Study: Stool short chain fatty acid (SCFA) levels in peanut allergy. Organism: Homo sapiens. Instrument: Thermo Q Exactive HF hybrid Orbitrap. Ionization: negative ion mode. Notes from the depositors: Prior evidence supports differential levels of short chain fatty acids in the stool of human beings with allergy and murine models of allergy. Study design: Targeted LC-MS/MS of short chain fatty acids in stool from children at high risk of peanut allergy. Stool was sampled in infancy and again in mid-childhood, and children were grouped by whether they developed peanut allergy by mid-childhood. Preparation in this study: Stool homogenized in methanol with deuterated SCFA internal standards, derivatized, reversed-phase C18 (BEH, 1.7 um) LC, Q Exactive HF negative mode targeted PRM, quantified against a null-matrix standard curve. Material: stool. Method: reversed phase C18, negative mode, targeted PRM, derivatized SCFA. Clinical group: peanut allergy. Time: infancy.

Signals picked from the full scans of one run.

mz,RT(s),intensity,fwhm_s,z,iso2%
168.9480,389,8.5e3,2,-,-
488.8291,389,7.3e3,8,-,-
273.0982,389,5.7e3,4,-,-
186.1129,389,5.6e3,3,-,-
180.8121,389,6.8e3,11,-,-
191.9304,389,6.1e3,5,-,-
306.9377,389,5.5e3,7,-,-
174.9975,390,1.2e4,3,-,-
267.8870,390,8.1e3,63,-,-
261.8925,390,8.1e3,48,-,-
350.8586,390,5.7e3,4,-,-
364.9486,390,2.2e4,4,-,-
365.9567,390,1.8e4,3,-,-
196.9462,390,1.5e4,65,-,-
408.9854,390,1.4e4,3,-,-
378.0557,390,1.3e4,3,-,-
349.0403,390,1.1e4,3,-,-
160.9145,390,8.8e3,8,-,-
390.9251,390,6.5e3,3,-,-
384.0219,390,5.6e3,2,-,-
265.0602,390,3.2e4,3,-,-
394.0207,390,2.3e4,3,-,-
390.0092,390,1.3e4,3,-,-
388.9279,390,8.4e3,4,-,-
317.8923,390,8.1e3,57,-,-
398.9565,390,7.4e3,3,-,-
462.8795,390,6.3e3,16,-,-
236.7588,390,5.7e3,4,-,-
189.0763,390,5.5e3,19,-,-
174.9140,390,1.5e4,3,-,-
324.0185,390,1.3e4,3,-,-
476.9728,390,1.2e4,3,-,-
468.0252,390,8.2e3,2,-,-
168.9479,390,7.6e3,2,-,-
369.8612,390,7.2e3,24,-,-
469.9134,390,6.2e3,29,-,-
322.0213,391,3.2e4,3,-,-
235.8617,391,9.6e3,7,-,-
462.0085,391,8.9e3,3,-,-
381.9987,391,7.2e3,3,-,-
468.8970,391,7.1e3,4,-,-
299.1137,391,6.1e3,2,-,-
158.8921,391,5.6e3,19,-,-
314.8740,391,5.4e3,3,-,-
234.7614,391,1.3e4,6,-,-
245.1605,391,6.1e3,30,-,-
264.9285,391,5.8e3,9,-,-
180.9119,391,5.6e3,6,-,-
175.0604,391,5.5e3,6,-,-
323.0999,391,2.2e4,3,-,-
200.9190,391,6.4e3,22,-,-
237.8974,392,8.6e3,63,-,-
201.1127,392,7.3e3,18,-,-
252.0989,392,1.3e4,4,-,-
313.0712,392,7.0e3,2,-,-
277.0943,393,1.2e4,3,-,-
207.0507,393,5.4e3,10,-,-
174.9964,393,1.5e4,4,-,-
340.0900,393,1.1e4,3,-,-
235.9906,393,1.0e4,5,-,-
168.9194,393,5.9e3,6,-,-
171.8307,393,5.5e3,5,-,-
295.8818,393,6.1e3,27,-,-
199.0020,393,6.0e3,6,-,-
286.9123,393,6.0e3,16,-,-
468.8972,393,5.7e3,6,-,-
282.9538,394,7.9e3,23,-,-
236.9362,394,5.7e3,2,-,-
168.9231,394,5.5e3,13,-,-
266.0784,394,2.4e4,4,-,-
206.0567,394,2.1e4,3,-,-
180.9292,394,9.4e3,9,-,-
179.0343,395,9.2e3,7,-,-
196.8942,395,6.5e3,10,-,-
187.0606,395,5.9e3,12,-,-
174.9141,395,1.5e4,8,-,-
235.8613,395,1.0e4,8,-,-
336.0412,395,6.8e3,2,-,-
160.9143,395,9.0e3,4,-,-
269.0855,395,6.1e3,7,-,-
180.0408,395,6.0e3,11,-,-
390.8747,395,5.9e3,6,-,-
168.9480,396,8.9e3,4,-,-
179.9805,396,6.3e3,5,-,-
345.9019,396,5.6e3,4,-,-
242.8749,396,5.6e3,5,-,-
310.0505,397,1.6e4,4,-,-
334.9742,397,1.9e4,3,-,-
274.0603,397,1.6e4,3,-,-
190.0140,397,7.8e3,3,-,-
171.0192,397,6.9e3,9,-,-
434.0065,397,6.5e3,3,-,-
340.1344,397,6.4e3,3,-,-
306.0709,398,1.9e4,3,-,-
375.0894,398,6.2e3,2,-,-
180.8122,398,6.0e3,3,-,-
191.9302,398,5.9e3,11,-,-
436.0042,398,5.8e3,2,-,-
400.1113,398,2.7e4,3,-,-
373.0923,398,1.7e4,3,-,-
405.1031,398,1.2e4,3,-,-
385.9392,398,5.5e3,3,-,-
189.8701,399,6.5e3,9,-,-
168.9480,399,6.1e3,3,-,-
387.8760,399,6.1e3,16,-,-
306.9378,399,5.7e3,3,-,-
430.8612,399,5.7e3,4,-,-
488.8290,399,5.8e3,18,-,-
160.9144,399,7.8e3,4,-,-
318.8750,399,6.9e3,31,-,-
391.8972,399,7.0e3,21,-,-
273.9235,399,6.1e3,27,-,-
171.8313,400,7.6e3,6,-,-
445.1906,400,7.0e3,2,-,-
309.9635,400,7.9e3,3,-,-
153.9324,400,6.6e3,14,-,-
211.0459,400,6.5e3,3,-,-
411.8551,400,5.7e3,12,-,-
170.8325,400,8.7e3,21,-,-
299.1149,401,1.4e4,3,-,-
345.8644,401,6.1e3,13,-,-
259.9094,401,6.1e3,3,-,-
188.1003,401,1.5e4,24,-,-
235.9903,401,9.4e3,8,-,-
398.8868,401,5.5e3,6,-,-
168.9480,401,8.8e3,4,-,-
171.8311,401,6.5e3,2,-,-
283.9470,401,5.8e3,3,-,-
252.0989,401,1.8e4,3,-,-
180.9293,401,7.8e3,6,-,-
312.9355,402,6.4e3,3,-,-
200.1287,402,5.7e3,8,-,-
173.1176,402,5.6e3,2,-,-
294.1210,402,7.7e3,2,-,-
160.9143,402,7.1e3,2,-,-
217.1078,402,5.7e3,17,-,-
159.8859,402,5.6e3,5,-,-
448.2193,403,9.3e3,3,-,-
234.0519,403,5.8e3,2,-,-
449.2273,403,2.7e4,3,1,-
386.2316,403,2.6e4,3,1,-
422.2083,403,1.4e4,3,-,-
180.9119,403,5.8e3,11,-,-
296.0889,403,5.8e3,2,-,-
249.0321,403,5.7e3,3,-,-
199.0970,403,1.5e4,52,-,-
385.2236,403,1.1e4,3,-,-
298.1046,403,2.3e4,3,-,-
174.9141,403,1.5e4,5,-,-
235.8612,403,9.0e3,5,-,-
360.2395,403,8.7e3,6,-,-
171.8311,403,5.6e3,2,-,-
207.8774,403,5.6e3,3,-,-
238.8898,403,5.4e3,9,-,-
298.1566,404,1.9e4,1,-,-
160.9144,404,6.9e3,3,-,-
168.8355,404,6.1e3,19,-,-
243.1237,404,2.0e4,50,-,-
238.0467,404,7.1e3,3,-,-
334.0814,404,7.1e3,2,-,-
249.9187,404,6.3e3,20,-,-
189.8701,404,5.9e3,9,-,-
180.8121,404,5.7e3,6,-,-
242.8748,404,6.2e3,2,-,-
446.1144,405,2.6e4,3,-,-
427.1520,405,7.2e3,2,-,-
171.8312,405,8.2e3,4,-,-
314.0916,405,6.0e3,2,-,-
482.0912,405,5.9e3,3,-,-
341.1107,406,6.7e3,2,-,-
385.9392,406,5.5e3,3,-,-
241.1081,406,5.5e3,7,-,-
163.8966,406,1.5e4,22,-,-
271.1190,406,8.0e3,62,-,-
197.0812,406,7.7e3,34,-,-
320.8911,406,7.3e3,51,-,-
208.9605,406,5.4e3,3,-,-
168.9480,406,6.8e3,3,-,-
438.8742,406,6.8e3,41,-,-
186.9386,406,5.7e3,20,-,-
295.9054,406,5.8e3,3,-,-
168.9194,406,5.7e3,5,-,-
180.9294,407,7.9e3,6,-,-
310.0683,407,7.5e3,2,-,-
166.9259,407,9.8e3,11,-,-
307.1414,407,8.1e3,4,-,-
184.8891,407,6.2e3,14,-,-
171.0193,407,5.7e3,2,-,-
408.0664,407,2.0e4,3,-,-
248.0313,407,1.8e4,3,-,-
160.9144,407,8.2e3,4,-,-
376.0402,407,6.9e3,2,-,-
403.0746,407,6.1e3,2,-,-
319.1049,408,1.6e4,3,-,-
468.8970,409,5.7e3,9,-,-
174.9141,409,1.4e4,5,-,-
231.0873,409,1.2e4,16,-,-
235.8615,409,8.9e3,5,-,-
168.9481,409,6.9e3,5,-,-
169.0862,409,5.6e3,11,-,-
